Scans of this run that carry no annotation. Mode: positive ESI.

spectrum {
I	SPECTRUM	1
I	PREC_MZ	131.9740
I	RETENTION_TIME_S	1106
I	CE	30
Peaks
52.151 = 9999
112.262 = 9750
}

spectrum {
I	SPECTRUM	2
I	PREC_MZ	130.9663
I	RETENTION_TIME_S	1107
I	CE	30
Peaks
62.422 = 3867
66.126 = 4116
69.377 = 9999
70.166 = 3750
76.874 = 4138
97.423 = 7865
97.975 = 4372
}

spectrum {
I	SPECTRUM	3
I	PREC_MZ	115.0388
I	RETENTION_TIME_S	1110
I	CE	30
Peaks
53.144 = 9643
87.926 = 9999
89.249 = 9784
112.006 = 9340
}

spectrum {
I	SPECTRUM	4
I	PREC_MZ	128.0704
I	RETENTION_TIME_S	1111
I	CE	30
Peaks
57.996 = 9999
97.582 = 9508
}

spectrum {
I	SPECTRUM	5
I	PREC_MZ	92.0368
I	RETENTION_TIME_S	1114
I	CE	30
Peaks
52.019 = 3523
59.931 = 2956
89.002 = 9999
90.001 = 1857
}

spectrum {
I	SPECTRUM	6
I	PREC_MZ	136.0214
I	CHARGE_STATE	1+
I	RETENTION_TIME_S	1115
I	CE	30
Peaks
60.483 = 3957
64.274 = 4047
69.559 = 4511
70.766 = 5395
76.437 = 3764
90.166 = 3806
96.628 = 4611
136.022 = 9999
}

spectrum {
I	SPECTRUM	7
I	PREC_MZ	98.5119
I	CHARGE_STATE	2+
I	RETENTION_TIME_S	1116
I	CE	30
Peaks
53.039 = 800
55.055 = 1155
56.050 = 1079
56.943 = 1427
57.936 = 3726
70.066 = 2492
71.050 = 976
72.938 = 4411
79.055 = 3738
81.070 = 9999
87.004 = 5328
88.004 = 1581
90.948 = 2360
91.845 = 748
98.512 = 1310
113.964 = 4438
115.964 = 1330
116.972 = 1313
116.994 = 1281
131.974 = 3008
133.975 = 1067
139.912 = 842
}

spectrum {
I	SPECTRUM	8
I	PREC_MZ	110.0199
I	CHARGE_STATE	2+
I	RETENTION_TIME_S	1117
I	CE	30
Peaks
69.116 = 9999
69.119 = 9804
94.247 = 5800
97.422 = 8227
102.716 = 6718
124.053 = 5932
141.480 = 5834
146.677 = 6850
146.708 = 5712
175.763 = 6840
}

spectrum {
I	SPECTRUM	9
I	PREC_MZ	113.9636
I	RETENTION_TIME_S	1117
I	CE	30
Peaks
50.188 = 6415
50.680 = 5346
70.187 = 9999
99.944 = 8598
}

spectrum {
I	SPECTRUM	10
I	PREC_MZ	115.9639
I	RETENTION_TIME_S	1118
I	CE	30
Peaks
56.821 = 6513
92.056 = 7738
94.088 = 7148
97.425 = 9999
}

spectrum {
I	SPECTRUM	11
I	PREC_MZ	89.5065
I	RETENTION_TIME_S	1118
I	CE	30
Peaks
55.935 = 510
57.936 = 143
61.029 = 2751
62.033 = 106
71.069 = 122
71.930 = 171
71.941 = 155
72.045 = 197
72.081 = 372
72.938 = 2976
74.998 = 446
77.999 = 781
87.004 = 9999
88.004 = 429
}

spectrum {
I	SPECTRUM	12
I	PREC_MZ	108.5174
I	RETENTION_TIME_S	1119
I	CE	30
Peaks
55.992 = 3271
63.641 = 2044
68.416 = 2832
68.420 = 9999
97.426 = 6259
}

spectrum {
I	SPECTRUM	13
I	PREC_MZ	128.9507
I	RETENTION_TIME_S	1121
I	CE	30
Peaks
53.882 = 6254
59.719 = 5869
61.730 = 5522
69.569 = 7255
69.573 = 9999
74.572 = 5073
85.028 = 5590
90.507 = 6454
94.001 = 5039
97.427 = 6205
118.080 = 5727
}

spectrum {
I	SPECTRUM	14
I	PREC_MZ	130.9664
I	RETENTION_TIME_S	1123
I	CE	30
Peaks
54.999 = 7773
60.172 = 7616
69.821 = 9999
84.748 = 6845
99.781 = 7758
}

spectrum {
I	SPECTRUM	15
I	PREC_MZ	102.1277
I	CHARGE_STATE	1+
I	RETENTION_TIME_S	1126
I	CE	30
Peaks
54.195 = 8656
56.981 = 8959
69.705 = 8344
77.213 = 9999
77.930 = 8505
92.529 = 9335
}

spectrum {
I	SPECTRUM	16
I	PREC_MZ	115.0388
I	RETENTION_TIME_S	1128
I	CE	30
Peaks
62.028 = 7782
70.608 = 9223
70.613 = 9999
76.785 = 8642
82.985 = 8656
}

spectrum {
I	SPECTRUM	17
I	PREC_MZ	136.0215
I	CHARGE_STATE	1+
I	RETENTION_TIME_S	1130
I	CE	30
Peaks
55.153 = 2722
67.143 = 2646
70.766 = 2697
120.361 = 2666
129.689 = 2392
133.520 = 2595
136.022 = 9999
}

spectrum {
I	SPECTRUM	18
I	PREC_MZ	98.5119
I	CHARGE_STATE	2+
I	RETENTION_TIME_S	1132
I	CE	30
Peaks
53.039 = 877
55.055 = 1530
56.943 = 1199
57.034 = 782
57.935 = 3248
62.905 = 608
69.632 = 1176
70.066 = 1812
71.050 = 1329
72.938 = 3745
79.055 = 2908
81.070 = 9999
82.396 = 646
87.004 = 4203
88.004 = 678
90.948 = 945
98.512 = 1546
113.964 = 3747
115.964 = 1207
125.350 = 729
128.202 = 603
131.974 = 1444
}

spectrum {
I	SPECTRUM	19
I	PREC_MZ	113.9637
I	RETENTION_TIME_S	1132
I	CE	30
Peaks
63.774 = 9149
64.377 = 9999
76.672 = 8505
80.500 = 7909
87.234 = 9901
89.216 = 8471
}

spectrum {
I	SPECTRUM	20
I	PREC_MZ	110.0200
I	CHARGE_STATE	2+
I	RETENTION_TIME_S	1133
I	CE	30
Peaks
51.782 = 3342
61.904 = 3176
65.460 = 3464
69.118 = 9999
71.866 = 2868
77.962 = 2927
82.661 = 2822
94.637 = 3674
97.424 = 4677
116.648 = 3098
131.544 = 3115
162.918 = 2839
172.175 = 3603
}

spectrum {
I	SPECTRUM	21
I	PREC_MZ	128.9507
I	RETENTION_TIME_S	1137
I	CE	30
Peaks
50.908 = 5151
69.572 = 8061
73.398 = 4863
75.741 = 5244
97.424 = 9999
106.523 = 5654
119.996 = 7323
}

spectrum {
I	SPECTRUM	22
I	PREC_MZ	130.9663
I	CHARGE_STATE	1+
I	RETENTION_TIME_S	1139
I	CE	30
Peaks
50.296 = 4382
54.571 = 4597
56.355 = 5014
56.903 = 4196
61.355 = 4274
69.822 = 9999
93.171 = 4470
129.285 = 5209
}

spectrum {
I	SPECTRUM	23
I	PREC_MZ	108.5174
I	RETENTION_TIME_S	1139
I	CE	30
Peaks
52.530 = 9628
62.552 = 9355
63.090 = 9267
70.611 = 9999
77.578 = 8827
85.611 = 8461
}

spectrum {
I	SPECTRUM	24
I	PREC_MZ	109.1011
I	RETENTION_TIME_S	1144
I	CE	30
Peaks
54.953 = 9208
60.881 = 9843
63.290 = 9999
75.095 = 9979
92.951 = 9608
}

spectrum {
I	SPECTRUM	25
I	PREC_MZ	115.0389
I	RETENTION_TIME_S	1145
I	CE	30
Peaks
82.870 = 7851
86.253 = 9999
}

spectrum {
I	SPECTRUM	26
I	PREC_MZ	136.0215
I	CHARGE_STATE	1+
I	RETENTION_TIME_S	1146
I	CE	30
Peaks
90.180 = 2331
97.425 = 3254
103.054 = 2566
136.022 = 9999
}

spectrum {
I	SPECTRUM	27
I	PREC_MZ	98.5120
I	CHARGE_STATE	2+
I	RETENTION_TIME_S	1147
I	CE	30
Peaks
52.151 = 534
53.039 = 783
55.055 = 1006
56.943 = 1151
57.935 = 1773
69.255 = 555
70.030 = 705
70.066 = 1691
71.050 = 791
72.938 = 2823
79.055 = 2584
81.070 = 9999
81.513 = 641
87.004 = 3674
88.004 = 723
90.948 = 659
98.512 = 659
107.910 = 569
113.964 = 2276
116.966 = 735
131.975 = 1980
}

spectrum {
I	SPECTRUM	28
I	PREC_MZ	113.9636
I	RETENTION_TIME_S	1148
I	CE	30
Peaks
52.348 = 4997
59.923 = 5468
69.453 = 9535
71.027 = 6474
97.424 = 9999
106.690 = 5610
108.840 = 6908
}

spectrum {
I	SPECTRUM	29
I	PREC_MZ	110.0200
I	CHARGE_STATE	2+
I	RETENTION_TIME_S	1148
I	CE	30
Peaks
55.301 = 6132
69.117 = 7138
69.121 = 9999
74.223 = 7065
80.801 = 5849
97.423 = 7909
104.719 = 6659
108.318 = 6259
113.956 = 6616
128.982 = 6528
139.947 = 6943
163.442 = 6186
176.154 = 7045
}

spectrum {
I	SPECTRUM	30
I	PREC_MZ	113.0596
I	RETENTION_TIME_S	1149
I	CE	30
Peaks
57.989 = 9882
101.253 = 9999
}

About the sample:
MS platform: Thermo Scientific Q Exactive Plus
